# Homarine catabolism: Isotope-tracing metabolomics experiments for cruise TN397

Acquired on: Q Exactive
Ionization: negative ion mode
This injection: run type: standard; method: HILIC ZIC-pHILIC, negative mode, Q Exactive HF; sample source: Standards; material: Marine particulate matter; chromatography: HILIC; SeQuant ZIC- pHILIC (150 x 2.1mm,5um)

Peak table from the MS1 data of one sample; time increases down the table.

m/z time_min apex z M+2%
157.0512 18.63 1.5e5 - -
144.0558 18.63 7.8e4 - -
146.0715 18.63 7.1e4 - -
135.0554 18.63 5.7e4 - -
201.0775 18.63 4.6e4 - -
185.0827 18.63 4.4e4 - -
162.0778 18.63 4.0e4 - -
61.0174 18.64 4.1e5 - -
87.0440 18.64 3.1e5 - -
174.9403 18.66 3.6e4 - -
260.8612 18.69 4.9e4 - -
158.9246 18.71 3.6e5 - -
139.9372 18.71 4.4e4 - -
78.9177 18.71 3.9e4 - -
138.9313 18.72 2.1e5 - -
61.0272 18.72 8.1e4 - -
102.9876 18.75 4.8e4 - -
96.9590 18.77 4.4e5 - -
137.9396 18.77 2.0e5 - -
78.9579 18.77 1.1e5 - -
107.0491 18.80 3.6e4 - -
61.0173 18.81 4.2e5 - -
178.0615 18.81 5.3e4 - -
151.0392 18.81 3.6e4 - -
90.0086 18.83 2.1e5 - -
174.0666 18.83 4.6e4 - -
216.0889 18.83 4.5e4 - -
226.8873 18.83 4.0e4 - -
115.0291 18.83 3.8e4 - -
145.0511 18.86 4.6e5 1 6
136.0507 18.86 4.2e5 - -
82.0287 18.86 4.1e5 - -
82.0399 18.86 4.0e5 - -
134.0350 18.86 3.5e5 - -
122.0349 18.86 3.4e5 - -
105.0447 18.86 3.3e5 - -
110.0349 18.86 3.1e5 - -
120.0557 18.86 3.0e5 - -
66.0085 18.86 3.0e5 - -
163.0618 18.86 3.0e5 - -
95.0240 18.86 2.7e5 - -
93.0083 18.86 2.3e5 - -
130.0401 18.86 2.2e5 - -
159.0668 18.86 2.2e5 - -
124.0506 18.86 2.2e5 - -
107.0239 18.86 2.1e5 - -
150.0664 18.86 2.0e5 - -
108.0192 18.86 1.9e5 - -
157.0511 18.86 1.8e5 - -
147.0667 18.86 1.7e5 - -
121.0397 18.86 1.7e5 - -
175.0618 18.86 1.6e5 - -
171.0669 18.86 1.5e5 - -
137.0347 18.86 1.5e5 - -
125.0346 18.86 1.5e5 - -
186.0779 18.86 1.3e5 - -
114.0186 18.86 1.3e5 - -
139.0503 18.86 1.1e5 - -
96.0556 18.86 1.1e5 - -
133.0397 18.86 1.1e5 - -
94.0287 18.86 1.0e5 - -
84.0192 18.86 9.8e4 - -
134.0714 18.86 9.2e4 - -
96.0080 18.86 9.2e4 - -
173.0461 18.86 9.2e4 - -
98.0348 18.86 8.6e4 - -
202.0731 18.86 8.2e4 - -
104.0243 18.86 8.1e4 - -
72.9919 18.86 7.6e4 - -
166.0615 18.86 6.9e4 - -
135.0302 18.86 6.8e4 - -
138.0300 18.86 6.4e4 - -
190.0729 18.86 6.3e4 - -
137.0459 18.86 6.1e4 - -
120.0192 18.86 5.9e4 - -
107.0369 18.86 5.6e4 - -
161.0825 18.86 5.5e4 - -
109.9409 18.86 5.5e4 - -
200.0937 18.86 5.5e4 - -
201.0778 18.86 5.4e4 - -
158.0465 18.86 5.2e4 - -
184.0623 18.86 4.8e4 - -
84.0272 18.86 4.5e4 - -
115.0138 18.86 4.2e4 - -
151.0618 18.86 3.6e4 - -
61.9981 18.88 1.0e5 - -
61.0039 18.88 7.8e4 - -
116.0343 18.88 3.6e4 - -
211.9122 18.91 4.2e4 - -
183.0671 18.92 4.1e4 - -
185.0825 18.92 3.9e4 - -
80.0106 18.92 3.6e4 - -
118.0400 18.94 2.0e5 - -
89.0133 18.94 9.9e4 - -
263.9118 18.94 4.1e4 - -
116.0243 18.95 8.7e4 - -
164.0458 18.95 6.9e4 - -
228.0887 18.95 4.6e4 - -
76.9868 18.97 1.8e5 - -
65.9974 18.97 1.4e5 - -
69.0082 18.97 1.2e5 - -
67.0289 18.97 1.1e5 - -
71.0127 18.97 7.7e4 - -
193.9726 18.97 3.7e4 - -
148.0508 19.01 3.2e5 - -
110.0349 19.01 1.8e5 - -
149.0460 19.01 1.0e5 - -
187.0620 19.01 7.9e4 - -
112.0393 19.01 4.7e4 - -
151.0616 19.01 4.0e4 - -
76.0028 19.03 6.5e4 - -
95.0603 19.03 4.4e4 - -
101.0233 19.05 4.3e5 - -
201.0779 19.06 4.1e4 - -
78.9177 19.09 4.9e4 - -
115.0292 19.11 4.1e4 - -
131.0354 19.12 2.9e5 - -
121.0509 19.12 2.7e5 - -
107.0240 19.12 2.4e5 - -
133.0509 19.12 2.2e5 - -
124.0506 19.12 1.9e5 - -
162.0664 19.12 1.0e5 - -
135.0554 19.12 7.8e4 - -
136.9391 19.12 6.9e4 - -
61.0268 19.12 6.0e4 - -
98.9547 19.12 4.9e4 - -
116.0342 19.12 3.8e4 - -
96.9686 19.14 3.3e5 - -
215.0095 19.14 4.5e4 - -
134.8936 19.14 3.7e4 - -
76.9902 19.15 4.3e5 - -
61.0270 19.23 6.5e4 - -
61.0025 19.25 2.0e5 - -
61.0042 19.25 6.5e4 - -
228.0697 19.25 6.2e4 - -
61.9695 19.25 4.0e4 - -
76.9868 19.34 3.0e5 - -
98.0348 19.34 5.4e4 - -
104.0243 19.34 5.0e4 - -
101.0597 19.39 2.3e5 - -
94.0035 19.39 6.1e4 - -
76.0028 19.39 5.3e4 - -
66.0085 19.40 1.7e5 - -
158.0158 19.40 4.1e4 - -
102.9876 19.42 4.1e4 - -
164.0458 19.45 7.4e4 - -
108.0556 19.45 5.4e4 - -
174.0667 19.45 3.8e4 - -
135.0302 19.45 3.8e4 - -
116.0343 19.45 3.8e4 - -
145.0511 19.46 3.2e5 - -
131.0354 19.46 2.8e5 - -
118.0400 19.46 1.8e5 - -
133.0510 19.46 1.8e5 - -
157.0512 19.46 1.4e5 - -
147.0667 19.46 1.0e5 - -
119.0240 19.46 8.8e4 - -
186.0779 19.46 7.5e4 - -
116.0243 19.46 7.4e4 - -
133.0398 19.46 6.9e4 - -
263.9119 19.46 3.9e4 - -
96.9590 19.48 4.5e5 - -
90.0086 19.48 2.7e5 - -
93.0083 19.48 2.2e5 - -
61.1154 19.48 1.8e5 - -
171.0669 19.48 1.5e5 - -
146.0352 19.48 9.0e4 - -
160.0509 19.48 8.7e4 - -
187.0620 19.48 7.8e4 - -
172.0622 19.48 6.7e4 - -
138.0300 19.48 5.5e4 - -
173.0461 19.48 5.1e4 - -
115.0291 19.48 4.1e4 - -
190.0730 19.48 4.0e4 - -
122.0349 19.57 1.8e5 - -
96.9763 19.57 6.6e4 - -
118.9411 19.57 5.7e4 - -
211.9120 19.61 4.7e4 - -
212.2354 19.61 3.8e4 - -
62.9697 19.61 3.6e4 - -
127.0503 19.64 5.0e4 - -
143.0705 19.67 5.0e4 - -
237.1241 19.67 3.8e4 - -
121.0285 19.68 1.7e5 - -
61.0368 19.68 6.2e4 - -
214.0813 19.70 8.3e4 - -
93.0334 19.71 2.8e5 - -
89.0133 19.71 5.7e4 - -
146.0715 19.71 4.1e4 - -
272.9242 19.76 6.3e4 - -
76.9868 19.81 6.5e4 - -
61.0043 19.81 6.4e4 - -
107.0491 19.81 3.7e4 - -
115.0502 19.81 3.6e4 - -
214.0800 19.82 9.1e4 - -
136.9391 19.82 5.3e4 - -
283.6373 19.82 3.8e4 - -
122.0349 19.84 2.1e5 - -
90.0086 19.84 1.8e5 - -
120.0193 19.84 4.9e4 - -
151.0505 19.84 4.0e4 - -
173.0461 19.84 3.8e4 - -
61.0010 19.87 3.4e5 - -
122.0349 19.92 2.0e5 - -
66.0085 19.92 1.6e5 - -
65.9974 19.92 1.2e5 - -
186.0779 19.92 5.7e4 - -
127.0502 19.92 4.6e4 - -
134.0714 19.92 4.5e4 - -
166.0615 19.92 4.5e4 - -
94.0035 19.92 4.2e4 - -
110.0237 19.92 3.9e4 - -
150.0300 19.92 3.9e4 - -
73.0157 19.92 3.8e4 - -
187.0619 19.93 6.5e4 - -
108.0556 19.93 4.8e4 - -
61.0430 19.96 5.0e4 - -
67.0289 19.99 6.0e4 - -
198.0781 19.99 4.0e4 - -
101.0233 20.01 3.8e5 - -
157.0113 20.02 5.9e4 - -
199.1699 20.02 3.7e4 - -
143.1069 20.04 1.9e5 - -
143.0705 20.04 3.9e4 - -
61.0044 20.06 6.7e4 - -
116.0787 20.06 3.8e4 - -
264.4125 20.07 4.3e4 - -
61.9981 20.12 1.0e5 - -
263.9118 20.13 5.3e4 - -
84.0192 20.16 9.0e4 - -
69.0082 20.16 8.7e4 - -
117.0910 20.16 5.0e4 - -
80.0106 20.16 4.1e4 - -
122.0348 20.18 3.1e5 - -
136.0507 20.18 2.8e5 - -
107.0433 20.18 1.8e5 - -
159.0667 20.18 1.4e5 - -
108.0192 20.18 1.3e5 - -
171.0669 20.18 1.2e5 - -
162.0665 20.18 1.2e5 - -
147.0667 20.18 9.9e4 - -
116.0243 20.18 9.3e4 - -
61.0272 20.18 8.4e4 - -
80.9157 20.18 8.0e4 - -
160.0508 20.18 7.5e4 - -
133.0397 20.18 7.2e4 - -
166.0615 20.18 6.6e4 - -
173.0825 20.18 6.4e4 - -
144.0558 20.18 6.3e4 - -
134.0714 20.18 5.9e4 - -
202.0730 20.18 5.8e4 - -
135.0302 20.18 5.5e4 - -
198.0782 20.18 5.2e4 - -
150.0299 20.18 4.9e4 - -
92.0494 20.20 1.4e5 - -
135.9817 20.21 5.1e4 - -
76.9868 20.27 1.0e5 - -
93.0002 20.27 6.4e4 - -
138.0300 20.27 4.7e4 - -
272.9242 20.27 3.7e4 - -
98.9657 20.29 1.3e5 - -
78.9177 20.29 6.5e4 - -
98.0348 20.29 3.8e4 - -
61.0175 20.30 4.5e5 - -
131.0354 20.30 2.3e5 - -
121.0509 20.30 2.2e5 - -
173.0461 20.30 5.5e4 - -
108.0556 20.30 4.2e4 - -
212.2357 20.30 3.7e4 - -
132.0557 20.32 4.4e5 - -
148.0508 20.32 2.9e5 - -
145.0511 20.32 2.9e5 - -
120.0556 20.32 2.5e5 - -
122.0349 20.32 2.3e5 - -
134.0350 20.32 2.0e5 - -
123.0553 20.32 1.8e5 - -
90.0086 20.32 1.8e5 - -
163.0617 20.32 1.8e5 - -
93.0083 20.32 1.8e5 - -
130.0400 20.32 1.7e5 - -
107.0239 20.32 1.7e5 - -
118.0400 20.32 1.5e5 - -
133.0509 20.32 1.5e5 - -
121.0397 20.32 1.3e5 - -
157.0511 20.32 1.3e5 - -
150.0664 20.32 1.3e5 - -
175.0619 20.32 8.7e4 - -
189.0777 20.32 8.4e4 - -
138.0663 20.32 8.0e4 - -
119.0240 20.32 7.5e4 - -
186.0780 20.32 7.0e4 - -
187.0619 20.32 6.8e4 - -
146.0351 20.32 6.7e4 - -
172.0621 20.32 6.1e4 - -
140.0456 20.32 5.7e4 - -
99.0076 20.32 4.6e4 - -
123.0189 20.32 4.5e4 - -
190.0729 20.32 4.0e4 - -
150.0300 20.32 3.9e4 - -
191.0570 20.32 3.8e4 - -
152.0457 20.34 7.3e4 - -
102.0549 20.34 5.3e4 - -
164.0457 20.34 4.9e4 - -
94.0035 20.34 4.5e4 - -
135.0554 20.34 4.5e4 - -
110.0237 20.34 4.4e4 - -
178.0615 20.34 4.1e4 - -
84.0272 20.34 3.7e4 - -
101.0233 20.35 4.1e5 - -
136.9390 20.40 4.9e4 - -
61.0010 20.41 3.6e5 - -
137.9396 20.43 9.3e4 - -
117.9277 20.43 3.8e4 - -
61.0430 20.44 4.2e4 - -
211.9117 20.46 4.0e4 - -
115.0754 20.48 3.7e5 - -
212.2359 20.48 3.7e4 - -
122.0349 20.51 1.7e5 - -
164.0458 20.51 5.0e4 - -
123.0189 20.51 4.1e4 - -
105.0447 20.52 2.2e5 - -
131.0354 20.52 1.8e5 - -
90.0087 20.52 1.6e5 - -
133.0510 20.52 1.3e5 - -
150.0665 20.52 9.1e4 - -
89.0133 20.52 6.7e4 - -
135.0554 20.52 4.7e4 - -
149.0461 20.54 8.8e4 - -
172.0622 20.54 5.9e4 - -
202.0731 20.54 5.0e4 - -
150.0300 20.54 3.8e4 - -
129.0911 20.55 1.3e5 - -
116.0787 20.55 4.1e4 - -
199.1701 20.57 4.6e4 - -
188.9538 20.57 4.4e4 - -
214.0806 20.58 8.4e4 - -
122.0349 20.66 2.5e5 - -
66.0085 20.66 1.9e5 - -
166.0615 20.66 6.0e4 - -
133.0397 20.66 5.7e4 - -
161.0461 20.66 5.2e4 - -
116.0343 20.66 4.3e4 - -
166.9517 20.71 4.4e4 - -
61.0359 20.72 8.3e4 - -
61.0044 20.74 4.5e4 - -
211.9118 20.77 5.9e4 - -
61.9981 20.80 8.4e4 - -
152.0457 20.80 5.4e4 - -
143.0705 20.82 3.7e4 - -
228.0697 20.83 5.2e4 - -
72.9919 20.83 5.0e4 - -
187.0620 20.83 4.5e4 - -
101.0233 20.86 4.3e5 - -
120.0192 20.88 3.9e4 - -
135.9817 20.91 3.6e4 - -
61.0083 20.93 7.6e4 - -
128.0343 20.93 5.1e4 - -
108.0557 20.93 3.9e4 - -
179.9413 20.93 3.7e4 - -
199.1701 20.94 3.6e4 - -
61.9959 20.97 4.5e5 - -
61.0430 20.97 4.2e4 - -
115.0390 20.99 1.4e5 - -
101.0233 21.00 4.1e5 - -
107.0358 21.00 1.5e5 - -
211.9117 21.04 4.2e4 - -
131.0353 21.05 1.7e5 - -
163.0618 21.05 1.7e5 - -
171.0668 21.05 1.1e5 - -
69.0082 21.05 8.4e4 - -
89.0133 21.05 5.9e4 - -
138.0300 21.05 5.5e4 - -
190.0730 21.05 4.7e4 - -
164.0457 21.05 4.5e4 - -
116.0343 21.05 3.7e4 - -
76.9868 21.07 8.6e4 - -
117.0910 21.08 4.1e4 - -
90.0086 21.10 1.3e5 - -
61.0359 21.10 1.0e5 - -
123.0189 21.10 3.9e4 - -
263.9118 21.11 4.6e4 - -
166.9516 21.11 3.7e4 - -
214.0807 21.21 7.6e4 - -
145.0511 21.22 4.8e5 - -
122.0349 21.22 4.5e5 - -
148.0507 21.22 4.4e5 1 -
66.0085 21.22 3.7e5 - -
107.0240 21.22 3.7e5 - -
95.0239 21.22 3.6e5 - -
81.0446 21.22 3.5e5 - -
134.0350 21.22 3.3e5 - -
111.0553 21.22 3.2e5 - -
120.0557 21.22 3.2e5 - -
97.0396 21.22 3.2e5 - -
108.0192 21.22 3.2e5 - -
110.0349 21.22 3.1e5 - -
124.0506 21.22 2.9e5 - -
99.0189 21.22 2.6e5 - -
65.9973 21.22 2.3e5 - -
111.0189 21.22 2.0e5 - -
